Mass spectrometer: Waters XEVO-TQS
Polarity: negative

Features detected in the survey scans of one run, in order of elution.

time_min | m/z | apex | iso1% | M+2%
0.71 | 78.414 | 8.7e5 | - | -
0.71 | 78.926 | 6.0e5 | - | -
0.71 | 195.285 | 4.1e5 | - | -
0.78 | 60.482 | 7.3e5 | - | -
0.82 | 311.312 | 2.1e6 | - | -
0.82 | 311.632 | 6.9e5 | - | -
0.85 | 147.001 | 2.3e6 | - | -
0.85 | 339.613 | 5.5e5 | - | -
0.88 | 61.251 | 1.5e6 | - | -
0.88 | 78.734 | 1.0e6 | - | -
0.92 | 592.766 | 1.1e6 | - | -
0.92 | 78.798 | 8.1e5 | - | -
0.92 | 96.538 | 7.6e5 | - | -
0.95 | 194.837 | 1.2e6 | - | -
0.95 | 310.864 | 1.2e6 | - | -
0.95 | 117.095 | 8.6e5 | - | -
0.95 | 96.730 | 7.1e5 | - | -
0.99 | 325.143 | 2.4e6 | - | -
0.99 | 60.994 | 1.1e6 | - | -
0.99 | 190.995 | 4.1e5 | - | -
1.02 | 147.065 | 1.7e6 | - | -
1.02 | 310.800 | 1.3e6 | - | -
1.02 | 297.290 | 8.0e5 | - | -
1.02 | 339.485 | 6.8e5 | - | -
1.05 | 325.975 | 1.2e6 | - | -
1.05 | 194.901 | 9.2e5 | - | -
1.09 | 173.129 | 9.1e5 | - | -
1.09 | 311.568 | 8.1e5 | - | -
1.09 | 338.717 | 7.3e5 | - | -
1.09 | 550.832 | 5.9e5 | - | -
1.16 | 338.973 | 1.3e6 | - | -
1.19 | 338.845 | 2.0e6 | - | -
1.19 | 60.610 | 1.3e6 | - | -
1.22 | 194.581 | 9.8e5 | - | -
1.22 | 169.222 | 7.7e5 | - | -
1.26 | 339.357 | 1.5e6 | - | -
1.26 | 338.781 | 1.1e6 | - | -
1.26 | 339.421 | 1.0e6 | - | -
1.26 | 147.322 | 9.7e5 | - | -
1.26 | 297.098 | 7.5e5 | - | -
1.26 | 296.970 | 7.2e5 | - | -
1.26 | 116.647 | 4.9e5 | - | -
1.29 | 94.937 | 2.6e6 | - | -
1.29 | 311.504 | 1.3e6 | - | -
1.29 | 190.611 | 8.5e5 | - | -
1.33 | 311.440 | 1.3e6 | - | -
1.33 | 96.794 | 6.7e5 | - | -
1.33 | 829.893 | 5.9e5 | - | -
1.36 | 233.130 | 1.1e6 | - | -
1.36 | 324.630 | 1.0e6 | - | -
1.36 | 194.645 | 8.7e5 | - | -
1.36 | 191.059 | 8.0e5 | - | -
1.39 | 325.015 | 2.1e6 | - | -
1.39 | 146.425 | 1.7e6 | - | -
1.43 | 325.143 | 2.0e6 | - | -
1.43 | 172.937 | 1.1e6 | - | -
1.43 | 97.178 | 9.7e5 | - | -
1.43 | 169.158 | 8.0e5 | - | -
1.46 | 324.951 | 1.9e6 | - | -
1.46 | 195.029 | 1.3e6 | - | -
1.46 | 191.123 | 7.5e5 | - | -
1.46 | 126.829 | 6.7e5 | - | -
1.50 | 325.335 | 2.6e6 | - | -
1.50 | 228.839 | 9.0e5 | - | -
1.53 | 147.706 | 1.2e6 | - | -
1.53 | 96.986 | 7.3e5 | - | -
1.56 | 311.504 | 1.6e6 | - | -
1.56 | 191.187 | 1.4e6 | - | -
1.56 | 283.203 | 1.1e6 | - | -
1.56 | 339.101 | 1.1e6 | - | -
1.60 | 255.093 | 9.0e5 | - | -
1.60 | 147.386 | 8.7e5 | - | -
1.60 | 255.029 | 8.3e5 | - | -
1.60 | 162.883 | 7.2e5 | - | -
1.63 | 228.007 | 4.7e6 | - | -
1.63 | 339.293 | 1.6e6 | - | -
1.63 | 312.849 | 9.1e5 | - | -
1.63 | 325.591 | 8.7e5 | - | -
1.63 | 225.254 | 7.8e5 | - | -
1.63 | 324.630 | 7.4e5 | - | -
1.67 | 227.943 | 4.1e6 | - | -
1.67 | 227.559 | 3.6e6 | - | -
1.67 | 228.263 | 3.1e6 | - | -
1.67 | 228.327 | 2.2e6 | - | -
1.67 | 95.257 | 1.9e6 | - | -
1.67 | 311.376 | 1.8e6 | - | -
1.67 | 227.431 | 1.7e6 | - | -
1.67 | 228.775 | 1.1e6 | - | -
1.67 | 219.298 | 8.7e5 | - | -
1.67 | 219.170 | 8.0e5 | - | -
1.67 | 195.157 | 7.8e5 | - | -
1.67 | 60.546 | 7.2e5 | - | -
1.67 | 178.700 | 6.6e5 | - | -
1.67 | 283.075 | 5.4e5 | - | -
1.70 | 227.879 | 6.7e6 | - | -
1.70 | 227.687 | 6.0e6 | - | -
1.70 | 227.751 | 5.5e6 | - | -
1.70 | 228.199 | 4.9e6 | - | -
1.70 | 227.815 | 4.8e6 | - | -
1.70 | 227.623 | 4.5e6 | - | -
